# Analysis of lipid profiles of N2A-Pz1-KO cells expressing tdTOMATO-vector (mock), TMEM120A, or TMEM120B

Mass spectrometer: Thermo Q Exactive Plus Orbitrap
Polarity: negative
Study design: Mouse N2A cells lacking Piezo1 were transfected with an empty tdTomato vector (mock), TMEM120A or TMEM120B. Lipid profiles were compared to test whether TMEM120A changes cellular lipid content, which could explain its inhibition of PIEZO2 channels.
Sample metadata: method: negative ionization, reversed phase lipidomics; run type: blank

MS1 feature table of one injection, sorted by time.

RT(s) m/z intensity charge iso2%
778 475.3015 5.8e4 - -
778 237.0404 1.8e4 - -
778 502.2453 1.7e4 - -
779 369.3372 1.9e4 - -
779 305.0486 2.9e4 - -
779 450.3645 2.7e4 - -
779 610.9036 1.8e4 - -
780 471.4418 7.8e4 1 -
780 647.4657 3.4e4 - -
780 299.2590 1.8e4 - -
780 409.3111 5.7e4 - -
780 372.3165 3.2e4 - -
780 786.5314 2.2e4 - -
781 364.9786 3.4e4 - -
781 467.3029 2.9e4 - -
781 463.3460 2.3e4 - -
781 471.3668 2.3e4 - -
781 269.0882 2.1e4 - -
781 427.2340 1.9e4 - -
781 313.2384 1.8e4 - -
782 435.0260 4.0e4 - -
782 668.6559 3.3e4 - -
782 531.3639 2.5e4 - -
782 238.9688 1.9e4 - -
782 648.4690 1.8e4 - -
782 241.0695 1.7e4 - -
782 239.1289 4.4e4 - -
782 429.3757 4.3e4 - -
782 429.0540 3.1e4 - -
782 464.0150 2.5e4 - -
782 472.3861 2.3e4 - -
782 552.0351 1.9e4 - -
783 473.3825 4.3e4 1 -
783 383.0126 2.1e4 - -
783 239.0954 2.0e4 - -
783 554.0070 1.7e4 - -
783 316.2538 3.0e4 - -
783 836.5483 2.5e4 1 -
784 313.1645 2.6e4 - -
784 669.6594 2.2e4 - -
